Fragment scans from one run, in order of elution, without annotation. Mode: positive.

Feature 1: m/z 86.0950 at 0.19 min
51.9382 | 33
53.9383 | 39
55.9331 | 100
56.9332 | 61
57.9342 | 27
59.9829 | 19
60.9879 | 11
72.9363 | 5

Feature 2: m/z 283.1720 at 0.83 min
55.9323 | 55
57.0676 | 58
65.9651 | 21
69.0300 | 45
72.9350 | 30
77.0353 | 61
79.0509 | 29
85.0301 | 47
91.0591 | 44
97.9312 | 29
98.9742 | 22
103.0478 | 100
123.0108 | 20
127.0588 | 22
134.0585 | 23
135.0980 | 24
155.0647 | 22
162.0787 | 26

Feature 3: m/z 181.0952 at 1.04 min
50.0094 | 12
51.0163 | 100
52.0237 | 16
53.0293 | 20
57.0500 | 9
60.9970 | 10
62.0045 | 16
65.0294 | 11
66.0319 | 13
70.0577 | 47
75.0148 | 46
76.0162 | 30
77.0285 | 62
78.0341 | 12
99.0132 | 13
114.0293 | 8
128.0405 | 12
152.0275 | 9

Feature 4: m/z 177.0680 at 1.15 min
51.0157 | 6
53.0319 | 3
54.0267 | 2
55.0235 | 59
56.0192 | 13
56.0276 | 7
56.0462 | 4
56.9340 | 23
57.0403 | 13
59.9831 | 76
71.0525 | 13
71.9820 | 28
72.9898 | 100
88.0110 | 8

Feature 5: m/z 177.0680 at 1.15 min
51.0155 | 14
55.0239 | 24
55.9292 | 19
56.0292 | 26
57.0404 | 36
58.9743 | 9
59.9852 | 100
60.9840 | 9
71.9823 | 48
72.0545 | 33
72.9884 | 35
75.0155 | 2
88.0096 | 3

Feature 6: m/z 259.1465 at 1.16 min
55.0092 | 7
55.0205 | 15
55.0481 | 83
56.0295 | 15
56.0423 | 4
59.9823 | 6
60.9833 | 5
61.9785 | 13
71.0519 | 100
71.0765 | 5
72.0553 | 11
72.9876 | 11
77.0025 | 3
78.0313 | 4
88.0111 | 58
88.9922 | 9

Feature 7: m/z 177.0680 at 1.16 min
50.0073 | 11
51.0168 | 12
55.0239 | 51
56.0311 | 21
58.0384 | 13
59.9820 | 100
60.9774 | 16
61.0032 | 14
65.0319 | 4
71.9811 | 42
72.9906 | 47
77.0279 | 25
78.0225 | 17
102.0212 | 5

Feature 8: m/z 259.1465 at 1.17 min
53.0324 | 12
55.0118 | 20
55.0222 | 31
55.0480 | 100
56.0303 | 33
56.0506 | 13
56.0877 | 3
59.9818 | 9
61.0025 | 6
71.0521 | 96
71.9840 | 8
72.9914 | 52
73.9912 | 8
81.0584 | 8
85.9979 | 14
88.0104 | 68
90.0065 | 9
103.0369 | 5

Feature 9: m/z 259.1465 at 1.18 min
55.0110 | 18
55.0484 | 100
57.9292 | 21
65.0295 | 18
68.0417 | 11
71.0525 | 83
72.9864 | 42
73.0204 | 16
77.0358 | 23
78.0268 | 12
80.0415 | 34
86.0011 | 21
88.0116 | 57
91.0430 | 19
102.0355 | 16
115.0398 | 15
136.0870 | 9
139.0380 | 13

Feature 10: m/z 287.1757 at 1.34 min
53.0325 | 20
55.0485 | 100
55.9301 | 14
59.9821 | 23
70.9504 | 10
70.9851 | 10
71.0515 | 18
71.9933 | 10
72.0560 | 15
72.9285 | 17
72.9898 | 18
74.9875 | 9
77.0293 | 11
88.0124 | 53
89.0295 | 7
92.0387 | 8
127.0381 | 10
213.0810 | 11

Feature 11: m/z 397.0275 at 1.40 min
49.9951 | 90
55.0470 | 40
57.0252 | 61
59.0428 | 49
70.0204 | 64
91.0428 | 50
105.0573 | 79
116.0471 | 49
134.9429 | 40
144.8948 | 37
145.0879 | 51
159.0632 | 100
165.9000 | 41
171.0880 | 33
177.9715 | 49
184.0517 | 68
225.0338 | 74
264.0797 | 53

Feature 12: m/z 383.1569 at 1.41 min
67.0466 | 84
70.0559 | 60
71.0490 | 60
72.0366 | 52
72.0541 | 39
77.0244 | 64
81.0598 | 100
86.9895 | 38
93.9301 | 60
95.0767 | 35
110.9670 | 34
129.0524 | 83
144.9745 | 34
149.0456 | 47
150.9665 | 40
161.9030 | 47
167.0538 | 36
170.0726 | 62

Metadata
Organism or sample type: Antarctic bacteria
Instrument: Agilent QTOF
This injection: medium: CGA; treatment: sodium nitroprusside (SNP)
Data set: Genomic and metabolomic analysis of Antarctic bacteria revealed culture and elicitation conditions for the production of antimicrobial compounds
